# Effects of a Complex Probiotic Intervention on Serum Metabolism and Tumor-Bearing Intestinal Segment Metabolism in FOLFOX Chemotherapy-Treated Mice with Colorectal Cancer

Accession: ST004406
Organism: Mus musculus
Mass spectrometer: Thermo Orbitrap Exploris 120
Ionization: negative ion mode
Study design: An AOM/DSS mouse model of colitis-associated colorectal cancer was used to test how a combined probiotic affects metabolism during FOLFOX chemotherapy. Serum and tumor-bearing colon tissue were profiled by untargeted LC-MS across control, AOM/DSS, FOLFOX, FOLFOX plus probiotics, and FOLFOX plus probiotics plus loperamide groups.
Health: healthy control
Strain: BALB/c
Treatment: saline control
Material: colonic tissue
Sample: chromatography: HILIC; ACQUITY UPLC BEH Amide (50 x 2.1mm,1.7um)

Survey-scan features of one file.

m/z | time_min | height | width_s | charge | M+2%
585.104 | 4.02 | 1.5e5 | 3 | - | -
270.938 | 4.03 | 1.2e6 | 6 | - | -
181.985 | 4.03 | 5.4e5 | 3 | - | -
265.973 | 4.03 | 3.9e5 | 3 | - | -
251.957 | 4.03 | 3.2e5 | 5 | - | -
181.937 | 4.03 | 3.0e5 | 4 | - | -
300.996 | 4.03 | 3.0e5 | 7 | - | -
309.854 | 4.03 | 2.8e5 | 7 | - | -
282.947 | 4.03 | 2.8e5 | 5 | - | -
398.999 | 4.03 | 2.5e5 | 3 | - | -
314.945 | 4.03 | 2.0e5 | 5 | - | -
208.937 | 4.03 | 1.9e5 | 4 | - | -
311.855 | 4.03 | 1.8e5 | 7 | - | -
210.971 | 4.04 | 1.5e6 | 4 | - | -
194.905 | 4.04 | 1.1e6 | 3 | - | -
287.952 | 4.04 | 7.8e5 | 7 | - | -
352.044 | 4.04 | 6.9e5 | 3 | - | -
314.964 | 4.04 | 6.1e5 | 3 | - | -
168.006 | 4.04 | 4.1e5 | 5 | - | -
209.975 | 4.04 | 3.8e5 | 4 | - | -
366.925 | 4.04 | 3.6e5 | 3 | - | -
289.948 | 4.04 | 3.6e5 | 5 | - | -
269.942 | 4.04 | 2.9e5 | 7 | - | -
272.882 | 4.04 | 2.4e5 | 3 | - | -
312.985 | 4.04 | 2.0e5 | 7 | - | -
290.945 | 4.04 | 1.9e5 | 6 | - | -
195.905 | 4.04 | 1.7e5 | 7 | - | -
230.934 | 4.04 | 1.6e5 | 3 | - | -
198.954 | 4.04 | 1.6e5 | 8 | - | -
390.980 | 4.04 | 1.3e5 | 5 | - | -
226.995 | 4.05 | 1.5e6 | 3 | - | -
337.033 | 4.05 | 1.2e6 | 3 | - | -
129.019 | 4.05 | 1.1e6 | 2 | - | -
347.037 | 4.05 | 7.9e5 | 3 | - | -
282.974 | 4.05 | 6.4e5 | 3 | - | -
330.995 | 4.05 | 4.4e5 | 5 | - | -
281.014 | 4.05 | 3.4e5 | 5 | - | -
242.936 | 4.05 | 3.1e5 | 3 | - | -
192.987 | 4.05 | 2.6e5 | 3 | - | -
262.953 | 4.05 | 2.4e5 | 10 | - | -
200.980 | 4.05 | 2.2e5 | 5 | - | -
188.962 | 4.05 | 2.1e5 | 3 | - | -
235.008 | 4.05 | 1.9e5 | 9 | - | -
311.027 | 4.05 | 1.9e5 | 5 | - | -
424.047 | 4.05 | 1.8e5 | 3 | - | -
294.992 | 4.05 | 1.7e5 | 7 | - | -
281.978 | 4.05 | 1.7e5 | 3 | - | -
258.001 | 4.05 | 1.4e5 | 3 | - | -
231.967 | 4.05 | 1.4e5 | 3 | - | -
153.990 | 4.06 | 1.9e6 | 4 | - | -
453.006 | 4.06 | 1.1e6 | 3 | 1 | -
158.993 | 4.06 | 4.9e5 | 13 | - | -
243.985 | 4.06 | 4.2e5 | 4 | - | -
196.894 | 4.06 | 3.8e5 | 5 | - | -
330.969 | 4.06 | 3.7e5 | 4 | - | -
210.910 | 4.06 | 3.3e5 | 5 | - | -
468.979 | 4.06 | 2.7e5 | 3 | - | -
474.988 | 4.06 | 2.0e5 | 3 | - | -
579.068 | 4.06 | 1.9e5 | 3 | - | -
312.006 | 4.06 | 1.8e5 | 5 | - | -
595.039 | 4.06 | 1.3e5 | 3 | - | -
317.027 | 4.07 | 1.4e6 | 5 | 1 | -
85.029 | 4.07 | 1.2e6 | 3 | - | -
705.079 | 4.07 | 1.1e6 | 2 | - | -
285.000 | 4.07 | 1.1e6 | 4 | 1 | -
111.008 | 4.07 | 8.5e5 | 3 | - | -
497.064 | 4.07 | 8.4e5 | 3 | - | -
303.011 | 4.07 | 8.3e5 | 3 | - | -
467.032 | 4.07 | 7.4e5 | 3 | - | -
266.957 | 4.07 | 7.4e5 | 4 | - | -
287.016 | 4.07 | 7.2e5 | 5 | - | -
418.035 | 4.07 | 7.0e5 | 3 | - | -
592.102 | 4.07 | 5.3e5 | 3 | - | -
680.120 | 4.07 | 5.2e5 | 3 | - | -
280.981 | 4.07 | 5.1e5 | 3 | - | -
323.987 | 4.07 | 4.6e5 | 3 | - | -
445.035 | 4.07 | 4.6e5 | 3 | - | -
513.037 | 4.07 | 4.5e5 | 3 | - | -
489.039 | 4.07 | 3.7e5 | 3 | - | -
356.995 | 4.07 | 3.3e5 | 3 | - | -
254.990 | 4.07 | 3.2e5 | 7 | - | -
362.048 | 4.07 | 3.2e5 | 3 | - | -
177.003 | 4.07 | 3.1e5 | 7 | - | -
437.030 | 4.07 | 3.1e5 | 3 | - | -
241.011 | 4.07 | 2.9e5 | 3 | - | -
434.008 | 4.07 | 2.4e5 | 3 | - | -
510.037 | 4.07 | 2.4e5 | 3 | - | -
518.067 | 4.07 | 2.1e5 | 4 | - | -
591.070 | 4.07 | 2.0e5 | 2 | - | -
614.084 | 4.07 | 1.9e5 | 3 | - | -
483.005 | 4.07 | 1.8e5 | 3 | - | -
288.886 | 4.07 | 1.7e5 | 4 | - | -
344.001 | 4.07 | 1.7e5 | 3 | - | -
640.141 | 4.07 | 1.6e5 | 3 | - | -
335.038 | 4.07 | 1.5e5 | 9 | - | -
313.991 | 4.08 | 1.7e6 | 3 | - | -
240.974 | 4.08 | 1.4e6 | 3 | - | -
521.065 | 4.08 | 9.4e5 | 3 | - | -
268.915 | 4.08 | 9.0e5 | 3 | - | -
635.097 | 4.08 | 8.7e5 | 3 | - | -
313.003 | 4.08 | 7.4e5 | 5 | - | -
656.108 | 4.08 | 6.3e5 | 3 | - | -
563.076 | 4.08 | 5.9e5 | 2 | - | -
300.011 | 4.08 | 5.1e5 | 5 | - | -
471.029 | 4.08 | 4.9e5 | 3 | - | -
270.930 | 4.08 | 4.7e5 | 3 | - | -
525.037 | 4.08 | 4.6e5 | 3 | - | -
398.953 | 4.08 | 3.9e5 | 3 | - | -
653.108 | 4.08 | 3.7e5 | 3 | - | -
298.032 | 4.08 | 3.7e5 | 3 | - | -
268.973 | 4.08 | 3.4e5 | 5 | - | -
621.081 | 4.08 | 3.3e5 | 3 | - | -
400.970 | 4.08 | 3.3e5 | 2 | - | -
246.967 | 4.08 | 3.1e5 | 3 | - | -
361.016 | 4.08 | 2.9e5 | 3 | - | -
242.990 | 4.08 | 2.8e5 | 3 | - | -
326.004 | 4.08 | 2.7e5 | 3 | - | -
678.091 | 4.08 | 2.4e5 | 3 | - | -
305.027 | 4.08 | 2.2e5 | 3 | - | -
274.055 | 4.08 | 1.9e5 | 3 | - | -
565.010 | 4.08 | 1.7e5 | 3 | - | -
290.098 | 4.08 | 1.6e5 | 4 | - | -
258.985 | 4.10 | 1.5e6 | 3 | 1 | -
346.054 | 4.10 | 1.2e6 | 7 | 1 | -
343.018 | 4.10 | 1.1e6 | 5 | 1 | -
527.053 | 4.10 | 8.1e5 | 3 | - | -
487.095 | 4.10 | 3.2e5 | 2 | - | -
270.001 | 4.10 | 3.1e5 | 6 | - | -
473.045 | 4.10 | 3.0e5 | 3 | - | -
543.026 | 4.10 | 2.0e5 | 3 | - | -
625.026 | 4.10 | 1.4e5 | 3 | - | -
317.098 | 4.11 | 8.3e5 | 3 | - | -
362.985 | 4.11 | 2.5e5 | 3 | - | -
274.990 | 4.11 | 2.1e5 | 13 | - | -
250.993 | 4.11 | 1.9e5 | 7 | - | -
335.011 | 4.11 | 1.8e5 | 5 | - | -
290.954 | 4.11 | 1.6e5 | 7 | - | -
304.980 | 4.11 | 1.5e5 | 4 | - | -
234.001 | 4.11 | 1.4e5 | 6 | - | -
253.008 | 4.12 | 6.8e5 | 5 | - | -
365.000 | 4.12 | 3.1e5 | 3 | - | -
494.057 | 4.12 | 3.0e5 | 3 | - | -
383.034 | 4.12 | 2.4e5 | 3 | - | -
312.904 | 4.12 | 2.0e5 | 3 | - | -
389.289 | 4.12 | 1.9e5 | 147 | - | -
268.982 | 4.12 | 1.7e5 | 4 | - | -
282.983 | 4.12 | 1.6e5 | 5 | - | -
78.960 | 4.12 | 1.5e5 | 3 | - | -
334.124 | 4.12 | 1.4e5 | 8 | - | -
566.121 | 4.13 | 1.6e6 | 4 | 1 | 11
588.103 | 4.13 | 2.5e5 | 3 | 1 | -
399.009 | 4.13 | 2.5e5 | 6 | - | -
282.557 | 4.13 | 1.8e5 | 3 | - | -
401.024 | 4.14 | 5.3e5 | 4 | - | -
459.030 | 4.14 | 1.7e5 | 7 | - | -
248.983 | 4.14 | 1.7e5 | 7 | - | -
423.006 | 4.14 | 1.6e5 | 3 | - | -
565.045 | 4.14 | 1.4e5 | 3 | - | -
271.056 | 4.15 | 1.4e6 | 3 | - | -
323.027 | 4.15 | 7.1e5 | 5 | 1 | -
311.014 | 4.15 | 4.7e5 | 7 | - | -
263.988 | 4.15 | 4.4e5 | 3 | - | -
298.069 | 4.15 | 3.6e5 | 4 | - | -
291.082 | 4.15 | 3.4e5 | 3 | - | -
319.006 | 4.15 | 2.9e5 | 5 | - | -
310.992 | 4.15 | 2.8e5 | 4 | - | -
211.000 | 4.15 | 2.7e5 | 6 | - | -
547.119 | 4.15 | 2.7e5 | 3 | - | -
246.986 | 4.15 | 2.2e5 | 4 | - | -
326.988 | 4.15 | 1.9e5 | 4 | - | -
363.982 | 4.15 | 1.7e5 | 5 | - | -
216.957 | 4.15 | 1.7e5 | 5 | - | -
279.962 | 4.15 | 1.6e5 | 3 | - | -
329.029 | 4.15 | 1.5e5 | 3 | - | -
228.975 | 4.16 | 7.8e5 | 5 | - | -
285.001 | 4.16 | 7.5e5 | 3 | - | -
240.975 | 4.16 | 7.5e5 | 6 | - | -
302.027 | 4.16 | 4.8e5 | 3 | - | -
344.001 | 4.16 | 3.9e5 | 3 | - | -
300.996 | 4.16 | 3.8e5 | 14 | - | -
196.985 | 4.16 | 3.8e5 | 8 | - | -
242.990 | 4.16 | 3.5e5 | 3 | - | -
266.006 | 4.16 | 3.2e5 | 3 | - | -
362.049 | 4.16 | 3.2e5 | 5 | - | -
316.006 | 4.16 | 2.7e5 | 5 | - | -
226.011 | 4.16 | 2.6e5 | 8 | - | -
309.039 | 4.16 | 1.9e5 | 3 | - | -
313.043 | 4.16 | 1.6e5 | 4 | - | -
220.982 | 4.16 | 1.3e5 | 10 | - | -
359.063 | 4.17 | 1.1e6 | 3 | 1 | 17
285.012 | 4.17 | 6.3e5 | 3 | - | -
281.014 | 4.17 | 4.6e5 | 18 | - | -
236.987 | 4.17 | 4.3e5 | 10 | - | -
218.030 | 4.17 | 3.8e5 | 3 | - | -
375.037 | 4.17 | 3.6e5 | 3 | - | -
509.095 | 4.17 | 3.0e5 | 3 | - | -
233.066 | 4.17 | 3.0e5 | 3 | - | -
567.099 | 4.17 | 2.7e5 | 3 | - | -
272.088 | 4.17 | 2.6e5 | 3 | - | -
435.047 | 4.17 | 2.2e5 | 3 | 1 | -
441.066 | 4.17 | 2.1e5 | 3 | - | -
457.041 | 4.17 | 2.0e5 | 3 | 1 | -
312.985 | 4.17 | 1.7e5 | 20 | - | -
422.059 | 4.17 | 1.4e5 | 3 | - | -
300.048 | 4.19 | 1.4e6 | 8 | 1 | -
175.024 | 4.19 | 8.0e5 | 3 | - | -
445.052 | 4.19 | 7.1e5 | 3 | - | -
382.051 | 4.19 | 1.3e5 | 7 | - | -
376.042 | 4.20 | 5.3e5 | 3 | - | -
328.990 | 4.20 | 4.8e5 | 5 | - | -
270.985 | 4.20 | 3.6e5 | 6 | - | -
244.022 | 4.20 | 3.1e5 | 6 | - | -
314.964 | 4.20 | 2.2e5 | 10 | - | -
398.025 | 4.20 | 2.0e5 | 4 | - | -
311.975 | 4.20 | 1.7e5 | 3 | - | -
347.038 | 4.21 | 1.2e6 | 6 | 1 | -
132.995 | 4.21 | 4.3e5 | 18 | - | -
349.053 | 4.21 | 2.7e5 | 9 | - | -
235.008 | 4.21 | 2.6e5 | 20 | - | -
199.001 | 4.21 | 2.3e5 | 9 | - | -
281.978 | 4.21 | 2.1e5 | 22 | - | -
392.016 | 4.21 | 1.7e5 | 3 | 1 | -
383.014 | 4.22 | 6.0e5 | 3 | - | -
330.995 | 4.22 | 5.5e5 | 18 | 1 | -
209.975 | 4.22 | 4.9e5 | 19 | - | -
243.027 | 4.22 | 2.6e5 | 4 | - | -
369.020 | 4.22 | 2.0e5 | 6 | - | -
274.032 | 4.22 | 1.6e5 | 11 | - | -
204.014 | 4.23 | 3.2e5 | 3 | - | -
155.020 | 4.23 | 1.3e5 | 19 | - | -
146.965 | 4.24 | 7.0e5 | 14 | - | -
254.014 | 4.24 | 5.4e5 | 9 | 1 | -
235.953 | 4.24 | 5.1e5 | 8 | - | -
350.987 | 4.24 | 3.6e5 | 4 | - | -
101.980 | 4.24 | 2.6e5 | 18 | - | -
143.991 | 4.24 | 2.6e5 | 17 | - | -
368.998 | 4.24 | 2.1e5 | 3 | - | -
211.996 | 4.26 | 7.9e5 | 4 | - | -
261.072 | 4.26 | 7.4e5 | 3 | - | -
255.985 | 4.26 | 5.5e5 | 3 | - | -
315.022 | 4.26 | 3.8e5 | 4 | - | -
195.905 | 4.26 | 1.8e5 | 17 | - | -
390.980 | 4.26 | 1.6e5 | 13 | - | -
651.095 | 4.26 | 1.5e5 | 4 | - | -
194.905 | 4.27 | 1.1e6 | 18 | - | -
275.088 | 4.27 | 8.0e5 | 5 | 1 | -
117.019 | 4.27 | 5.9e5 | 5 | - | -
200.965 | 4.27 | 3.6e5 | 17 | - | -
154.062 | 4.27 | 2.6e5 | 21 | - | -
161.009 | 4.27 | 1.7e5 | 15 | - | -
329.999 | 4.27 | 1.4e5 | 18 | - | -
203.022 | 4.27 | 1.4e5 | 43 | - | -
205.035 | 4.27 | 1.4e5 | 12 | - | -
282.974 | 4.28 | 8.2e5 | 20 | - | -
366.926 | 4.28 | 5.4e5 | 18 | - | -
247.056 | 4.28 | 2.0e5 | 3 | - | -
365.929 | 4.28 | 1.4e5 | 18 | - | -
426.020 | 4.29 | 8.4e5 | 6 | 1 | -
338.065 | 4.29 | 5.2e5 | 4 | - | -
348.915 | 4.29 | 3.0e5 | 18 | - | -
196.975 | 4.29 | 2.4e5 | 4 | - | -
448.002 | 4.29 | 1.6e5 | 4 | - | -
273.001 | 4.29 | 1.4e5 | 4 | - | -
310.929 | 4.30 | 1.1e6 | 5 | - | -
285.996 | 4.30 | 2.9e5 | 4 | - | -
324.972 | 4.30 | 2.2e5 | 4 | - | -
384.993 | 4.30 | 2.0e5 | 4 | - | -
288.995 | 4.30 | 2.0e5 | 5 | - | -
296.915 | 4.30 | 1.4e5 | 5 | - | -
254.899 | 4.31 | 1.1e6 | 4 | - | -
214.941 | 4.31 | 8.5e5 | 5 | - | -
322.043 | 4.31 | 7.0e5 | 6 | 1 | -
581.085 | 4.31 | 4.3e5 | 3 | - | -
176.956 | 4.31 | 4.2e5 | 5 | - | -
274.933 | 4.31 | 3.6e5 | 5 | 1 | -
332.938 | 4.31 | 3.3e5 | 3 | - | -
258.959 | 4.31 | 3.2e5 | 5 | - | -
347.001 | 4.31 | 3.1e5 | 4 | - | -
370.923 | 4.31 | 2.9e5 | 3 | - | -
307.993 | 4.31 | 2.5e5 | 3 | - | -
252.942 | 4.31 | 2.0e5 | 5 | - | -
239.952 | 4.31 | 1.9e5 | 5 | - | -
266.951 | 4.31 | 1.9e5 | 4 | - | -
581.131 | 4.31 | 1.6e5 | 4 | - | -
436.986 | 4.31 | 1.6e5 | 6 | - | -
388.906 | 4.31 | 1.4e5 | 4 | - | -
352.912 | 4.31 | 1.3e5 | 3 | - | -
311.975 | 4.33 | 5.0e5 | 3 | - | -
445.013 | 4.33 | 1.3e5 | 5 | - | -
289.032 | 4.34 | 9.4e5 | 5 | 1 | -
289.948 | 4.34 | 4.7e5 | 20 | - | -
287.952 | 4.35 | 1.1e6 | 19 | - | -
362.049 | 4.35 | 4.7e5 | 6 | 1 | -
290.944 | 4.35 | 2.8e5 | 19 | - | -
198.954 | 4.35 | 2.1e5 | 20 | - | -
110.970 | 4.35 | 2.0e5 | 17 | - | -
189.003 | 4.35 | 1.9e5 | 4 | - | -
314.975 | 4.36 | 1.1e6 | 3 | - | -
201.025 | 4.36 | 9.7e5 | 44 | - | -
262.952 | 4.36 | 5.9e5 | 16 | - | -
325.008 | 4.36 | 2.1e5 | 4 | - | -
340.930 | 4.36 | 2.0e5 | 15 | - | -
217.002 | 4.37 | 8.8e5 | 40 | 1 | -
173.965 | 4.37 | 4.7e5 | 15 | - | -
610.111 | 4.37 | 4.5e5 | 4 | 1 | -
184.001 | 4.37 | 1.8e5 | 7 | - | -
272.882 | 4.38 | 2.7e5 | 16 | - | -
172.957 | 4.38 | 2.7e5 | 16 | - | -
154.947 | 4.38 | 1.7e5 | 19 | - | -
311.975 | 4.40 | 3.5e5 | 4 | - | -
293.996 | 4.40 | 1.9e5 | 8 | - | -
447.061 | 4.40 | 1.6e5 | 5 | - | -
425.079 | 4.41 | 8.8e5 | 6 | 1 | 9
294.992 | 4.41 | 7.5e5 | 8 | 1 | -
553.090 | 4.41 | 4.3e5 | 3 | - | -
372.969 | 4.41 | 3.8e5 | 8 | - | -
282.958 | 4.41 | 1.5e5 | 15 | - | -
341.024 | 4.42 | 4.8e5 | 8 | - | -
343.999 | 4.42 | 2.5e5 | 8 | - | -
370.999 | 4.42 | 2.3e5 | 4 | - | -
541.033 | 4.42 | 2.1e5 | 3 | - | -
336.999 | 4.42 | 1.8e5 | 4 | - | -
281.003 | 4.42 | 1.5e5 | 4 | - | -
177.003 | 4.43 | 8.6e5 | 3 | - | -
378.980 | 4.43 | 7.7e5 | 4 | 1 | -
519.050 | 4.43 | 6.9e5 | 4 | 1 | -
349.016 | 4.43 | 6.3e5 | 4 | - | -
286.980 | 4.43 | 3.2e5 | 3 | - | -
394.954 | 4.43 | 2.8e5 | 4 | - | -
498.940 | 4.43 | 2.7e5 | 3 | - | -
312.854 | 4.43 | 1.6e5 | 21 | - | -
514.913 | 4.43 | 1.5e5 | 3 | - | -
415.003 | 4.44 | 7.5e5 | 7 | 1 | -
476.957 | 4.44 | 5.5e5 | 4 | - | -
357.980 | 4.44 | 5.2e5 | 5 | - | -
347.001 | 4.44 | 4.5e5 | 9 | - | -
331.006 | 4.44 | 4.1e5 | 3 | - | -
416.964 | 4.44 | 2.1e5 | 9 | - | -
492.931 | 4.44 | 1.8e5 | 4 | - | -
523.056 | 4.44 | 1.7e5 | 11 | - | -
596.915 | 4.44 | 1.6e5 | 3 | - | -
208.946 | 4.44 | 1.5e5 | 15 | - | -
310.956 | 4.45 | 9.1e5 | 6 | - | -
254.899 | 4.45 | 7.2e5 | 8 | - | -
574.933 | 4.45 | 2.8e5 | 4 | - | -
312.917 | 4.45 | 2.6e5 | 6 | - | -
273.001 | 4.45 | 2.1e5 | 6 | - | -
313.990 | 4.45 | 1.9e5 | 2 | - | -
324.972 | 4.45 | 1.7e5 | 8 | - | -
96.960 | 4.47 | 1.7e6 | 3 | - | -
582.116 | 4.47 | 1.3e6 | 3 | - | -
264.951 | 4.47 | 2.0e5 | 3 | - | -
242.990 | 4.47 | 1.4e5 | 10 | - | -
252.951 | 4.48 | 6.7e5 | 10 | - | -
252.941 | 4.48 | 6.2e5 | 11 | - | -
344.985 | 4.48 | 2.5e5 | 3 | - | -
326.988 | 4.48 | 1.6e5 | 12 | - | -
395.902 | 4.48 | 1.5e5 | 10 | - | -
266.967 | 4.48 | 1.4e5 | 10 | - | -
322.956 | 4.49 | 2.6e5 | 3 | - | -
379.928 | 4.49 | 2.1e5 | 9 | - | -
136.964 | 4.50 | 1.5e6 | 3 | - | -
400.988 | 4.50 | 3.0e5 | 6 | - | -
222.014 | 4.50 | 3.0e5 | 8 | - | -
387.116 | 4.50 | 2.5e5 | 5 | - | -
329.985 | 4.51 | 1.2e6 | 3 | - | -
259.970 | 4.51 | 9.7e5 | 8 | - | -
357.946 | 4.51 | 9.4e5 | 8 | - | -
455.924 | 4.51 | 5.7e5 | 8 | - | -
335.965 | 4.51 | 3.8e5 | 7 | - | -
258.985 | 4.51 | 3.3e5 | 5 | - | -
574.960 | 4.51 | 3.3e5 | 6 | - | -
281.030 | 4.51 | 3.3e5 | 5 | - | -
454.975 | 4.51 | 3.1e5 | 8 | - | -
596.942 | 4.51 | 3.0e5 | 5 | - | -
275.943 | 4.51 | 2.9e5 | 8 | - | -
373.921 | 4.51 | 2.9e5 | 8 | - | -
219.977 | 4.51 | 2.6e5 | 7 | - | -
471.897 | 4.51 | 2.5e5 | 8 | - | -
715.981 | 4.51 | 2.3e5 | 4 | - | -
196.985 | 4.51 | 2.3e5 | 4 | - | -
477.906 | 4.51 | 2.2e5 | 8 | - | -
792.895 | 4.51 | 2.1e5 | 5 | - | -
240.974 | 4.51 | 2.1e5 | 12 | - | -
303.012 | 4.51 | 2.0e5 | 5 | 1 | -
591.855 | 4.51 | 1.7e5 | 8 | - | -
710.892 | 4.51 | 1.5e5 | 5 | - | -
667.849 | 4.51 | 1.4e5 | 7 | - | -
618.002 | 4.51 | 1.4e5 | 5 | - | -
210.964 | 4.51 | 1.3e5 | 7 | - | -
476.983 | 4.51 | 1.3e5 | 5 | - | -
297.954 | 4.51 | 1.3e5 | 8 | - | -
694.918 | 4.52 | 4.4e5 | 6 | - | -
433.941 | 4.52 | 4.0e5 | 7 | - | -
531.917 | 4.52 | 4.0e5 | 8 | - | -
672.936 | 4.52 | 3.8e5 | 6 | - | -
498.966 | 4.52 | 2.4e5 | 6 | - | -
575.882 | 4.52 | 2.3e5 | 9 | - | -
770.913 | 4.52 | 1.8e5 | 6 | - | -
493.880 | 4.52 | 1.6e5 | 8 | - | -
